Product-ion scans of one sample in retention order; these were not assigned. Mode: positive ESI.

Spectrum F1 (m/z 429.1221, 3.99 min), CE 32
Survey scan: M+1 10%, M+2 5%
peak_mz <- c(429.122, 411.109, 393.099, 235.062, 203.195, 110.072)
h <- c(100, 6, 2, 1, 1, 1)

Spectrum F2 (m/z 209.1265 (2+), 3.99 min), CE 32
peak_mz <- c(288.204, 266.161, 240.145, 200.613, 181.097, 177.611, 155.110, 154.608, 133.584, 130.050, 86.097, 84.045, 70.065, 69.070)
h <- c(36, 52, 50, 16, 47, 72, 17, 100, 16, 23, 30, 69, 52, 33)

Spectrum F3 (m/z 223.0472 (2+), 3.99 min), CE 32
peak_mz <- c(227.022, 225.043, 209.012, 207.033, 120.081)
h <- c(9, 100, 5, 16, 3)

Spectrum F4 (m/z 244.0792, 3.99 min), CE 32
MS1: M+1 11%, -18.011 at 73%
peak_mz <- c(244.078, 230.001, 229.928, 226.068, 218.868, 215.959, 198.112, 185.909, 181.916, 156.101, 152.106, 110.095, 84.959, 84.044)
h <- c(100, 3, 4, 11, 2, 1, 3, 2, 2, 3, 3, 2, 1, 2)

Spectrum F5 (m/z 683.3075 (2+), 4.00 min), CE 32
peak_mz <- c(683.306, 674.777, 674.303, 668.289, 625.796, 601.774, 219.945, 122.423, 110.070)
h <- c(100, 10, 14, 8, 9, 9, 5, 5, 8)

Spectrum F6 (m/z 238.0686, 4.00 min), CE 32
peak_mz <- c(238.072, 224.064, 208.071, 192.102, 164.108, 146.097, 141.016, 131.049, 123.006, 120.081, 119.073, 107.051, 103.055, 73.047)
h <- c(73, 12, 3, 100, 2, 44, 5, 3, 2, 3, 3, 2, 2, 2)

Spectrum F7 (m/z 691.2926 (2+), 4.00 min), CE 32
peak_mz <- c(897.964, 796.448, 795.932, 366.138, 274.091, 204.086, 201.124, 186.076, 168.066, 156.076, 138.055, 129.102, 126.054, 110.072)
h <- c(24, 32, 24, 18, 17, 27, 15, 21, 30, 16, 100, 16, 28, 43)

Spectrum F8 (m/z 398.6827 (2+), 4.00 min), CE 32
peak_mz <- c(455.257, 454.922, 267.110, 266.107, 201.123, 194.051, 156.077, 130.050, 129.103, 110.071, 88.039, 86.096, 84.081, 84.044)
h <- c(7, 6, 10, 100, 29, 21, 15, 8, 14, 31, 7, 17, 12, 8)

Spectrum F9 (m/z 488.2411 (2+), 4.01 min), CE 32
peak_mz <- c(753.358, 355.162, 337.151, 336.168, 240.134, 239.149, 226.077, 129.102, 106.050, 102.055, 101.071, 84.081, 84.044, 72.081)
h <- c(23, 19, 52, 19, 20, 16, 26, 54, 61, 21, 18, 22, 40, 100)

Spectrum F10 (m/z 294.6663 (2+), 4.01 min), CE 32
peak_mz <- c(407.251, 294.667, 270.192, 242.199, 204.130, 190.131, 182.082, 165.055, 157.109, 136.076, 112.087, 110.071, 72.081, 70.065)
h <- c(30, 74, 26, 19, 23, 40, 30, 18, 18, 85, 13, 100, 21, 15)

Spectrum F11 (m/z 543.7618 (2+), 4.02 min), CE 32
peak_mz <- c(543.764, 534.767, 521.759, 521.276, 478.215, 457.205, 430.228, 203.104, 187.145, 155.118, 129.102, 110.072, 84.081, 84.044)
h <- c(100, 12, 10, 9, 19, 13, 11, 11, 9, 14, 44, 16, 31, 9)

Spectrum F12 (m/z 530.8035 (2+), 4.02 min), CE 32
peak_mz <- c(589.331, 530.804, 490.262, 472.276, 419.225, 415.759, 234.108, 231.098, 203.103, 186.124, 147.077, 130.050, 129.102, 84.081)
h <- c(9, 49, 10, 8, 6, 9, 9, 6, 11, 18, 10, 6, 100, 31)

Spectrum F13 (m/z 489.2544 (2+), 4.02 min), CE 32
peak_mz <- c(489.261, 472.243, 471.256, 432.711, 355.165, 337.150, 240.134, 239.151, 129.102, 110.072, 106.050, 84.081, 84.045, 72.081)
h <- c(100, 21, 24, 17, 15, 11, 25, 25, 83, 12, 15, 20, 15, 24)

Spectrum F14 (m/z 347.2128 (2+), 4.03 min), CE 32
peak_mz <- c(347.209, 334.236, 318.703, 302.811, 287.188, 265.189, 213.098, 129.103, 92.378, 86.097, 84.081, 84.045, 72.081, 65.515)
h <- c(100, 17, 60, 15, 44, 16, 14, 49, 16, 15, 61, 32, 27, 14)

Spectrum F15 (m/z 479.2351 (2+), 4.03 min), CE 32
peak_mz <- c(479.234, 471.280, 240.134, 234.114, 226.119, 147.077, 130.050, 129.102, 110.071, 101.071, 86.096, 84.081, 84.044, 72.081)
h <- c(39, 20, 22, 22, 31, 40, 38, 100, 53, 15, 22, 50, 31, 22)

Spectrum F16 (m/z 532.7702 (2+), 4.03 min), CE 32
peak_mz <- c(591.337, 532.776, 491.263, 476.229, 417.264, 234.109, 203.102, 186.124, 147.076, 131.107, 130.106, 129.102, 85.085, 84.081)
h <- c(8, 71, 7, 14, 10, 7, 9, 15, 14, 6, 31, 100, 7, 37)

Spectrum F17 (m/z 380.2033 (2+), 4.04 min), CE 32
peak_mz <- c(489.269, 472.240, 240.134, 239.151, 226.119, 209.092, 172.072, 144.077, 129.103, 118.087, 88.039, 87.056, 84.081, 72.081)
h <- c(22, 27, 34, 24, 26, 28, 46, 23, 75, 21, 71, 41, 24, 100)

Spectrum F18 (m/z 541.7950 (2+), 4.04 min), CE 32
peak_mz <- c(852.496, 724.401, 611.310, 541.795, 512.242, 491.285, 426.749, 231.099, 203.103, 147.077, 140.071, 129.102, 84.081, 84.045)
h <- c(7, 13, 9, 100, 5, 4, 7, 4, 10, 4, 5, 28, 11, 3)

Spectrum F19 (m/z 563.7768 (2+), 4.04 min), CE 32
peak_mz <- c(1104.590, 1074.577, 874.473, 844.463, 563.777, 554.773, 549.269, 548.769, 542.261, 541.763, 526.759, 508.322, 448.731, 191.041)
h <- c(2, 2, 1, 1, 100, 3, 4, 7, 3, 7, 2, 1, 3, 5)

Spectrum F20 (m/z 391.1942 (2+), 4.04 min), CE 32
peak_mz <- c(682.315, 549.268, 391.195, 382.680, 341.660, 172.072, 149.024, 129.102, 118.087, 88.039, 87.055, 84.081, 72.081, 70.029)
h <- c(6, 6, 100, 11, 20, 9, 13, 10, 7, 7, 13, 8, 46, 8)

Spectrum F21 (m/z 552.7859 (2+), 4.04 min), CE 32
peak_mz <- c(1083.580, 1082.583, 852.496, 552.785, 544.269, 543.766, 530.774, 507.187, 488.756, 424.152, 378.146, 129.102, 129.066, 84.081)
h <- c(3, 6, 2, 100, 5, 2, 4, 3, 3, 2, 2, 3, 3, 2)

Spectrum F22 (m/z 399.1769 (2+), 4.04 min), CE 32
peak_mz <- c(399.176, 350.143, 349.643, 340.637, 292.130, 283.620, 283.124, 227.589, 205.078, 201.123, 129.102, 110.071, 84.081, 72.081)
h <- c(100, 17, 70, 15, 15, 20, 53, 23, 18, 11, 11, 12, 16, 41)

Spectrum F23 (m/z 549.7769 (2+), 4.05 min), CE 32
peak_mz <- c(549.776, 541.262, 540.756, 527.764, 485.748, 433.227, 411.216, 318.183, 201.124, 129.102, 120.081, 110.071, 84.081, 84.045)
h <- c(100, 18, 22, 8, 6, 7, 6, 7, 8, 12, 15, 12, 11, 10)

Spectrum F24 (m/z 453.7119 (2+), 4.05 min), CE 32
peak_mz <- c(240.097, 224.175, 207.151, 201.124, 147.077, 130.050, 129.102, 129.067, 110.072, 102.055, 101.071, 86.096, 84.081, 84.045)
h <- c(19, 12, 12, 30, 100, 61, 20, 17, 29, 13, 16, 13, 23, 39)

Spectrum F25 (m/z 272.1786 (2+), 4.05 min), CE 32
peak_mz <- c(442.301, 313.262, 258.901, 240.135, 203.103, 183.148, 138.128, 129.102, 86.097, 84.081, 84.045, 74.060, 72.081, 56.050)
h <- c(23, 29, 18, 28, 31, 17, 24, 84, 59, 37, 68, 100, 58, 27)

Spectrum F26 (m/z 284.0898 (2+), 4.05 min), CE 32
peak_mz <- c(375.096, 302.058, 286.009, 284.089, 275.577, 262.080, 261.579, 252.572, 247.583, 210.565, 197.058, 183.060, 102.055, 84.045)
h <- c(16, 12, 24, 56, 31, 17, 100, 11, 8, 9, 11, 13, 18, 26)

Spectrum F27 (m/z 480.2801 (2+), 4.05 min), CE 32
peak_mz <- c(702.424, 490.260, 480.280, 471.276, 371.230, 240.134, 201.124, 186.124, 147.077, 129.102, 110.072, 86.097, 84.081, 84.045)
h <- c(11, 17, 35, 17, 13, 31, 11, 16, 11, 100, 27, 16, 31, 12)

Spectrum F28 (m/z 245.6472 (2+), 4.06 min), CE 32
peak_mz <- c(371.229, 240.134, 217.951, 213.959, 201.923, 183.913, 129.102, 113.035, 104.107, 86.096, 84.081, 84.045, 74.060, 56.050)
h <- c(21, 46, 28, 18, 20, 69, 100, 32, 22, 18, 37, 55, 55, 27)

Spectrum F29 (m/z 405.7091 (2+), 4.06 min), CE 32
peak_mz <- c(405.710, 384.217, 383.717, 382.707, 375.198, 201.125, 164.082, 156.078, 129.102, 110.072, 87.056, 86.097, 84.081, 84.044)
h <- c(23, 17, 67, 26, 25, 37, 100, 32, 66, 76, 24, 92, 65, 21)

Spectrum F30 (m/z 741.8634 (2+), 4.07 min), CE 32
peak_mz <- c(1268.585, 741.867, 635.298, 634.798, 625.792, 590.276, 570.294, 218.151, 216.098, 215.139, 187.144, 157.098, 129.102, 110.071)
h <- c(13, 58, 41, 100, 5, 6, 5, 7, 5, 7, 45, 6, 10, 13)

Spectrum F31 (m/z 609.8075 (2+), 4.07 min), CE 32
peak_mz <- c(839.889, 691.339, 609.815, 600.816, 576.313, 567.932, 567.596, 561.917, 225.172, 205.098, 172.072, 129.102, 110.071, 101.071)
h <- c(8, 11, 100, 12, 12, 8, 36, 11, 13, 9, 16, 36, 23, 9)

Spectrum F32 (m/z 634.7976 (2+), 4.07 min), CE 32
peak_mz <- c(634.797, 626.284, 625.794, 590.769, 590.273, 570.293, 218.150, 216.097, 185.092, 157.098, 129.102, 110.072, 105.066, 101.071)
h <- c(100, 8, 7, 4, 9, 4, 7, 6, 5, 8, 13, 17, 4, 6)

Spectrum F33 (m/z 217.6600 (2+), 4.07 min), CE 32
peak_mz <- c(222.112, 203.016, 202.964, 186.969, 174.932, 172.133, 160.917, 144.101, 129.138, 112.112, 99.080, 98.096, 85.076, 85.028)
h <- c(26, 15, 35, 25, 15, 100, 8, 14, 9, 28, 10, 15, 8, 10)

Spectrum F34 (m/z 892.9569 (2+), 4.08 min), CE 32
peak_mz <- c(1130.564, 910.481, 892.948, 884.928, 884.437, 883.979, 820.400, 762.884, 698.855, 698.364, 242.199, 225.171, 167.093, 129.103)
h <- c(4, 3, 100, 3, 7, 4, 4, 4, 3, 5, 3, 11, 3, 8)

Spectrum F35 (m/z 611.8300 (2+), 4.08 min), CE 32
peak_mz <- c(603.324, 602.820, 594.312, 585.307, 584.816, 569.804, 568.592, 568.263, 246.144, 201.124, 156.076, 130.049, 129.102, 110.072)
h <- c(19, 34, 12, 21, 22, 17, 16, 27, 14, 14, 17, 13, 100, 47)

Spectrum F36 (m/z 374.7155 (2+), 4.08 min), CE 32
peak_mz <- c(593.350, 367.956, 364.701, 357.694, 302.774, 217.076, 157.081, 156.077, 141.066, 129.102, 110.071, 86.096, 84.081, 84.045)
h <- c(14, 18, 9, 13, 8, 9, 7, 66, 8, 43, 100, 19, 58, 11)

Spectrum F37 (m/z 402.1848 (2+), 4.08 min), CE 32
peak_mz <- c(503.262, 502.760, 494.748, 494.246, 201.125, 173.093, 129.102, 110.072, 86.097, 86.060, 84.081, 84.044, 70.065, 60.045)
h <- c(38, 75, 25, 36, 40, 88, 57, 100, 41, 37, 84, 47, 31, 40)

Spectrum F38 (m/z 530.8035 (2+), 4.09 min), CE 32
peak_mz <- c(682.384, 681.885, 624.865, 589.349, 525.291, 524.965, 454.926, 229.118, 201.123, 156.077, 129.102, 110.071, 86.096, 84.081)
h <- c(21, 32, 11, 11, 18, 12, 13, 15, 100, 53, 38, 92, 34, 14)

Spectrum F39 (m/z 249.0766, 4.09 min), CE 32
peak_mz <- c(249.075, 234.951, 231.069, 221.104, 176.083, 110.072, 84.081)
h <- c(100, 7, 5, 24, 12, 20, 7)

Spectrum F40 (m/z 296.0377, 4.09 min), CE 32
peak_mz <- c(199.983, 110.071, 84.081, 72.080, 56.050)
h <- c(41, 100, 89, 41, 33)

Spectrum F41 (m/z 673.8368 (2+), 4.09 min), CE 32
peak_mz <- c(947.496, 819.432, 691.337, 673.837, 665.331, 664.832, 576.309, 477.242, 355.164, 337.151, 301.114, 283.103, 226.079, 129.102)
h <- c(6, 6, 8, 100, 11, 17, 8, 5, 4, 6, 4, 4, 9, 9)

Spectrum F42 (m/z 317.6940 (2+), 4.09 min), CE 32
peak_mz <- c(350.233, 317.694, 308.690, 295.184, 286.679, 286.178, 277.173, 272.181, 264.183, 263.175, 255.178, 156.077, 110.072, 84.081)
h <- c(13, 100, 11, 14, 13, 39, 11, 12, 10, 13, 12, 12, 14, 39)

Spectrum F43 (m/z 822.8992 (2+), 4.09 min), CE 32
peak_mz <- c(822.894, 814.392, 813.899, 801.389, 800.892, 800.395, 792.382, 791.883, 778.892, 778.388, 718.266, 690.274, 156.078, 129.102)
h <- c(100, 20, 36, 20, 43, 8, 8, 14, 8, 12, 12, 8, 20, 14)

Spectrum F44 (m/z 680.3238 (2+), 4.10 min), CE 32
peak_mz <- c(804.404, 680.325, 672.304, 671.816, 671.319, 639.360, 615.805, 551.778, 551.285, 388.710, 379.707, 136.076, 110.071, 102.055)
h <- c(2, 100, 2, 9, 7, 2, 4, 2, 5, 2, 2, 8, 13, 2)

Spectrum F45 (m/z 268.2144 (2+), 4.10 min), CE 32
peak_mz <- c(478.365, 407.290, 389.279, 268.215, 260.203, 259.702, 259.210, 251.199, 250.696, 222.167, 213.162, 112.112, 84.081, 58.065)
h <- c(9, 25, 7, 100, 28, 100, 8, 9, 30, 9, 17, 35, 26, 26)

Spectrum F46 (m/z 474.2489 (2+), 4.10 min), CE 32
peak_mz <- c(691.338, 576.311, 477.243, 474.250, 466.238, 465.739, 465.245, 355.164, 240.134, 239.150, 129.102, 84.081, 84.044, 83.060)
h <- c(33, 17, 32, 38, 26, 100, 88, 16, 20, 22, 74, 33, 14, 14)

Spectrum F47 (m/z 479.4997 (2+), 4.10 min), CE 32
peak_mz <- c(201.124, 199.144, 158.093, 156.077, 129.102, 110.071, 101.072, 98.097, 88.039, 86.096, 84.081, 84.045, 72.081, 70.065)
h <- c(55, 7, 8, 21, 38, 100, 7, 9, 14, 28, 33, 22, 16, 8)

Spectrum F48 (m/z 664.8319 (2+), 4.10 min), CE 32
peak_mz <- c(664.832, 656.321, 655.815, 655.315, 526.757, 337.151, 319.143, 248.142, 231.115, 230.129, 186.091, 156.077, 129.102, 110.071)
h <- c(100, 29, 46, 20, 12, 13, 8, 8, 9, 9, 9, 8, 16, 58)

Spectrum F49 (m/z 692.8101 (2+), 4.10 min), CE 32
peak_mz <- c(711.315, 692.812, 684.300, 683.808, 677.809, 675.286, 668.808, 661.813, 640.787, 640.288, 631.779, 631.280, 619.283, 610.277)
h <- c(3, 100, 21, 32, 3, 6, 5, 4, 3, 7, 3, 3, 3, 4)

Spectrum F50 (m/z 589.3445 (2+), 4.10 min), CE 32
peak_mz <- c(927.537, 799.443, 589.345, 580.336, 251.151, 234.125, 223.158, 201.125, 178.135, 166.062, 156.077, 129.103, 110.072, 84.081)
h <- c(8, 6, 100, 5, 24, 12, 7, 4, 5, 14, 24, 23, 46, 11)

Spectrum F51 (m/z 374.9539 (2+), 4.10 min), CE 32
peak_mz <- c(603.295, 367.965, 364.850, 317.188, 204.138, 156.077, 129.103, 110.071, 102.458, 84.081)
h <- c(24, 31, 25, 23, 39, 46, 89, 100, 23, 78)

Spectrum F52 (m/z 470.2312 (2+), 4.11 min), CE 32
peak_mz <- c(477.244, 240.137, 213.123, 159.077, 156.077, 129.102, 110.072, 101.071, 88.040, 86.097, 84.081, 84.045, 72.081, 70.065)
h <- c(30, 22, 88, 25, 31, 100, 75, 22, 23, 21, 58, 43, 71, 41)

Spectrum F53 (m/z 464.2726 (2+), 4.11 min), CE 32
peak_mz <- c(464.274, 458.201, 457.539, 455.762, 337.153, 267.106, 201.124, 156.077, 129.102, 110.071, 102.055, 84.081, 84.045, 72.081)
h <- c(100, 7, 7, 11, 11, 7, 7, 34, 59, 33, 8, 56, 19, 13)

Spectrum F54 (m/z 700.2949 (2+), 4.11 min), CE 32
peak_mz <- c(692.284, 691.793, 691.309, 683.267, 682.770, 676.771, 674.282, 662.265, 660.276, 648.280, 618.745, 618.260, 477.237, 129.103)
h <- c(57, 100, 41, 27, 33, 11, 10, 10, 19, 12, 11, 12, 18, 13)

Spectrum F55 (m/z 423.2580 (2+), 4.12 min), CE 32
peak_mz <- c(615.421, 487.325, 423.259, 275.171, 231.097, 204.136, 203.103, 147.113, 130.086, 129.102, 110.071, 84.081, 74.060, 70.065)
h <- c(12, 10, 100, 17, 11, 15, 25, 12, 11, 64, 14, 43, 12, 22)

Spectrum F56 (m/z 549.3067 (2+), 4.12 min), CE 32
peak_mz <- c(549.307, 542.940, 534.591, 534.262, 529.309, 429.741, 203.103, 201.123, 187.145, 156.077, 129.102, 110.071, 86.096, 84.081)
h <- c(100, 4, 4, 7, 7, 4, 10, 7, 5, 7, 35, 16, 5, 17)

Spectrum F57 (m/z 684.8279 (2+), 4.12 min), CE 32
peak_mz <- c(793.346, 684.829, 676.831, 676.324, 675.821, 667.309, 641.808, 641.314, 632.809, 632.309, 620.306, 576.306, 226.081, 129.102)
h <- c(3, 100, 2, 8, 8, 2, 4, 6, 3, 2, 3, 3, 2, 1)

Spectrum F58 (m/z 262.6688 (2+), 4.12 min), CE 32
peak_mz <- c(387.268, 274.187, 262.669, 248.971, 248.901, 233.145, 216.121, 206.629, 206.126, 174.901, 110.072, 86.097, 84.960, 70.065)
h <- c(27, 30, 88, 25, 21, 9, 11, 14, 80, 15, 100, 10, 14, 15)

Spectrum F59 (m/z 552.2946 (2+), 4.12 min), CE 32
peak_mz <- c(819.428, 691.339, 576.309, 552.296, 477.245, 465.741, 465.244, 240.134, 239.151, 157.097, 129.102, 101.071, 84.081, 84.045)
h <- c(8, 15, 9, 100, 8, 7, 6, 6, 7, 7, 43, 20, 10, 10)

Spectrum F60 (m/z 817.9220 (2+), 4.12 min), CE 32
peak_mz <- c(817.917, 809.901, 809.404, 808.917, 760.909, 760.415, 750.392, 749.884, 749.397, 740.875, 692.374, 691.876, 676.864, 676.353)
h <- c(100, 3, 3, 3, 4, 5, 4, 18, 29, 4, 4, 7, 3, 4)

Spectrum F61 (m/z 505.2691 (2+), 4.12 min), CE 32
peak_mz <- c(505.271, 496.752, 477.237, 221.092, 201.122, 147.076, 136.076, 130.050, 129.102, 110.071, 86.096, 84.081, 84.045, 72.081)
h <- c(100, 15, 11, 12, 17, 36, 76, 26, 72, 31, 16, 69, 36, 18)

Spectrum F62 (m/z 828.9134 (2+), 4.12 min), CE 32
peak_mz <- c(828.908, 820.406, 807.920, 807.410, 806.905, 798.398, 797.885, 760.381, 749.393, 738.365, 734.381, 290.106, 272.100, 200.041)
h <- c(100, 5, 5, 15, 23, 5, 5, 6, 8, 6, 5, 10, 5, 7)

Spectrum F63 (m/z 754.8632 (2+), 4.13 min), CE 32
peak_mz <- c(746.347, 745.861, 739.774, 739.291, 737.327, 736.845, 728.333, 727.847, 718.841, 712.836, 355.163, 337.149, 226.081, 129.103)
h <- c(60, 100, 18, 30, 18, 19, 45, 63, 30, 35, 21, 27, 20, 29)

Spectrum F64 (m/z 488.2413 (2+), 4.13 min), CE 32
peak_mz <- c(704.360, 576.300, 272.124, 244.131, 234.108, 217.083, 173.055, 147.077, 130.050, 129.102, 101.071, 84.081, 84.044, 72.081)
h <- c(17, 17, 22, 15, 38, 14, 15, 72, 53, 35, 28, 22, 32, 100)

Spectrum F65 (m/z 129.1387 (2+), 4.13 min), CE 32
peak_mz <- c(132.959, 129.139, 127.035, 115.015, 113.019, 112.112, 101.059, 96.937, 84.081, 84.045, 83.068, 83.049, 68.997, 56.050)
h <- c(8, 41, 11, 67, 10, 63, 6, 10, 65, 100, 9, 9, 6, 6)

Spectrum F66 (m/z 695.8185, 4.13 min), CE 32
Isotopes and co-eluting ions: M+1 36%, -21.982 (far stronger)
peak_mz <- c(269.711, 110.071)
h <- c(50, 100)

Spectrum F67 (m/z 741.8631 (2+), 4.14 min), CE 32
peak_mz <- c(1269.589, 1268.590, 741.864, 635.298, 634.798, 629.786, 625.793, 590.274, 218.151, 215.140, 187.144, 157.097, 129.102, 110.072)
h <- c(6, 13, 56, 39, 100, 6, 6, 6, 6, 7, 45, 7, 14, 11)

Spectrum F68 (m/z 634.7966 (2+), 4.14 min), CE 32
peak_mz <- c(634.798, 626.284, 625.793, 590.773, 590.271, 586.272, 218.150, 216.098, 185.092, 157.097, 129.103, 110.072, 105.066, 101.071)
h <- c(100, 6, 8, 4, 7, 4, 6, 6, 4, 8, 12, 15, 4, 7)

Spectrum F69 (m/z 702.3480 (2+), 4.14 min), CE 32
peak_mz <- c(947.493, 819.431, 702.350, 691.336, 609.314, 576.310, 477.243, 358.135, 355.165, 187.072, 172.071, 159.077, 141.066, 129.102)
h <- c(7, 5, 100, 6, 4, 7, 4, 3, 3, 4, 4, 4, 3, 6)

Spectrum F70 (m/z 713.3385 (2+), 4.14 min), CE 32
peak_mz <- c(850.373, 778.385, 713.342, 705.318, 704.829, 704.348, 670.328, 669.824, 661.319, 660.816, 620.805, 620.306, 576.310, 159.077)
h <- c(4, 1, 100, 2, 4, 2, 4, 9, 2, 2, 2, 4, 3, 1)

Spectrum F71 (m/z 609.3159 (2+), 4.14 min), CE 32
peak_mz <- c(947.496, 819.435, 691.338, 609.317, 601.302, 600.804, 576.311, 477.242, 271.140, 172.072, 144.077, 129.102, 101.071, 84.081)
h <- c(6, 6, 9, 100, 4, 9, 8, 4, 9, 18, 6, 10, 5, 4)

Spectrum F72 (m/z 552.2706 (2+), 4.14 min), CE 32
peak_mz <- c(576.305, 337.151, 336.167, 240.134, 234.109, 226.082, 217.082, 147.077, 130.050, 129.102, 102.055, 101.071, 84.081, 84.045)
h <- c(23, 42, 23, 22, 71, 34, 24, 100, 66, 83, 24, 43, 28, 61)

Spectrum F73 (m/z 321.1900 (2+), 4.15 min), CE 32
peak_mz <- c(402.246, 321.195, 289.160, 265.151, 264.649, 240.136, 223.108, 222.125, 129.103, 86.096, 85.029, 84.081, 84.045, 70.066)
h <- c(49, 100, 28, 7, 14, 9, 6, 6, 66, 6, 12, 24, 10, 5)

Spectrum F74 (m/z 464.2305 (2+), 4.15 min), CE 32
peak_mz <- c(240.133, 226.121, 187.108, 187.071, 172.070, 159.077, 141.066, 129.102, 102.055, 101.071, 87.055, 84.081, 84.045, 72.081)
h <- c(15, 16, 12, 23, 12, 26, 24, 56, 26, 23, 12, 31, 31, 100)

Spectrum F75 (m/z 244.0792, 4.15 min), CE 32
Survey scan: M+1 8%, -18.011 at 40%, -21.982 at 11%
peak_mz <- c(244.076, 229.999, 229.925, 226.069, 198.113, 185.906, 160.981, 156.101, 152.105, 105.110, 84.044)
h <- c(100, 4, 4, 12, 3, 2, 2, 3, 3, 2, 3)

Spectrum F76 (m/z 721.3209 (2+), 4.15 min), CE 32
peak_mz <- c(721.325, 712.812, 712.322, 706.814, 706.320, 703.802, 697.793, 690.334, 677.803, 669.297, 668.803, 647.788, 576.309, 548.215)
h <- c(100, 9, 8, 3, 5, 2, 2, 3, 3, 3, 6, 3, 2, 2)

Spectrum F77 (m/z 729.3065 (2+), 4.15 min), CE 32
peak_mz <- c(729.309, 720.786, 720.303, 719.820, 714.300, 713.807, 711.788, 711.292, 698.306, 697.805, 689.287, 685.786, 676.797, 477.246)
h <- c(100, 14, 24, 8, 6, 5, 7, 10, 7, 10, 5, 6, 5, 6)

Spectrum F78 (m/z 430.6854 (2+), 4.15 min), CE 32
peak_mz <- c(480.930, 373.174, 262.140, 240.135, 201.124, 156.078, 154.050, 152.057, 129.102, 110.072, 88.039, 86.097, 84.081, 84.045)
h <- c(34, 21, 28, 28, 57, 23, 43, 52, 100, 48, 35, 26, 41, 22)

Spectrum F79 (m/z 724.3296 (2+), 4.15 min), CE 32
peak_mz <- c(850.358, 724.333, 715.812, 715.320, 706.794, 706.299, 697.293, 688.282, 679.286, 672.313, 671.811, 651.295, 650.798, 451.231)
h <- c(5, 100, 10, 14, 4, 6, 5, 8, 5, 7, 14, 6, 17, 6)

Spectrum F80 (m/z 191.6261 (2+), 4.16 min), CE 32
peak_mz <- c(269.161, 251.151, 177.956, 166.062, 163.977, 162.969, 159.946, 156.077, 145.967, 144.959, 127.956, 110.071, 86.097, 83.930)
h <- c(17, 14, 35, 6, 17, 9, 14, 100, 41, 14, 20, 29, 68, 6)

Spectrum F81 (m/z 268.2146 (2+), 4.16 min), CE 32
peak_mz <- c(478.373, 407.290, 268.215, 260.202, 259.702, 259.209, 251.198, 250.696, 222.167, 213.162, 156.078, 112.112, 84.081, 58.065)
h <- c(10, 25, 100, 26, 100, 7, 10, 30, 7, 15, 8, 38, 25, 24)

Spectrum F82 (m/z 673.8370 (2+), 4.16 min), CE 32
peak_mz <- c(947.476, 691.333, 673.839, 665.322, 664.830, 576.306, 477.234, 355.173, 337.154, 336.172, 239.152, 226.079, 129.103, 110.072)
h <- c(9, 13, 100, 14, 21, 8, 7, 6, 8, 7, 6, 11, 16, 13)

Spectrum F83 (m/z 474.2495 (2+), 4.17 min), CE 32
peak_mz <- c(691.350, 576.305, 477.240, 466.238, 465.740, 465.246, 240.135, 239.151, 223.194, 129.102, 110.072, 84.081, 84.044, 72.081)
h <- c(26, 15, 24, 25, 100, 71, 16, 23, 20, 85, 21, 38, 26, 16)

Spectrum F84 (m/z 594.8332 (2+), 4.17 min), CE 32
peak_mz <- c(594.835, 586.819, 586.323, 585.831, 490.264, 240.135, 234.109, 186.124, 147.077, 140.071, 130.050, 129.102, 84.081, 84.045)
h <- c(100, 19, 64, 42, 11, 11, 19, 20, 17, 10, 14, 88, 32, 12)

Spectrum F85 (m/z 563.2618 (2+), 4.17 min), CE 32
peak_mz <- c(882.434, 726.334, 563.262, 554.756, 554.257, 498.745, 355.161, 234.110, 226.080, 147.077, 130.050, 129.102, 102.055, 84.045)
h <- c(5, 6, 100, 15, 25, 4, 8, 4, 6, 12, 12, 6, 7, 12)

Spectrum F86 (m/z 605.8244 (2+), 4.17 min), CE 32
peak_mz <- c(724.401, 611.312, 605.826, 597.810, 597.315, 596.822, 588.312, 184.109, 147.077, 140.070, 130.050, 129.103, 84.081, 84.045)
h <- c(9, 7, 100, 19, 55, 40, 8, 6, 6, 7, 6, 20, 7, 8)

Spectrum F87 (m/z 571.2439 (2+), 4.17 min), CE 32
peak_mz <- c(571.243, 563.229, 562.737, 562.239, 554.223, 553.728, 498.708, 498.210, 489.200, 147.077, 130.050, 110.071, 101.071, 84.045)
h <- c(100, 9, 32, 51, 6, 12, 6, 9, 5, 8, 7, 14, 5, 13)

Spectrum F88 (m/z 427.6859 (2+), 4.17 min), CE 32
peak_mz <- c(416.696, 406.194, 405.691, 335.167, 221.103, 213.123, 201.123, 156.077, 129.102, 110.071, 86.097, 84.081, 84.044, 72.081)
h <- c(14, 25, 76, 25, 12, 14, 29, 42, 19, 100, 18, 15, 14, 19)

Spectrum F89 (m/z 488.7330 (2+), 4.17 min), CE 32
peak_mz <- c(754.338, 448.243, 383.156, 377.673, 355.162, 337.151, 240.134, 239.150, 129.102, 106.050, 102.055, 84.081, 84.045, 72.081)
h <- c(27, 11, 12, 11, 47, 16, 14, 11, 38, 57, 15, 15, 32, 100)

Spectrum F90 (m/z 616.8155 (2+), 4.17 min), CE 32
peak_mz <- c(1210.638, 852.491, 616.816, 608.806, 608.307, 607.810, 599.300, 594.807, 594.303, 553.289, 552.786, 543.774, 129.102, 110.071)
h <- c(2, 2, 100, 5, 17, 13, 2, 2, 3, 2, 7, 3, 2, 3)

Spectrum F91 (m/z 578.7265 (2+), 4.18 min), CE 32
peak_mz <- c(570.226, 561.707, 561.226, 527.715, 519.213, 518.708, 497.189, 234.111, 147.077, 130.051, 129.102, 110.072, 84.081, 84.045)
h <- c(100, 22, 37, 64, 32, 77, 28, 23, 39, 29, 34, 39, 25, 35)

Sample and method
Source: Homo sapiens
Acquired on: Thermo Q Exactive HF-X Orbitrap
Sample: material: seminal plasma; birth outcome: Live birth; clinical group: low semen quality; chromatography: Reversed phase; Acquity UPLC HSS T3 C18 (100 x 2.1mm, 1.8um); seminal quality: LSQ
Project: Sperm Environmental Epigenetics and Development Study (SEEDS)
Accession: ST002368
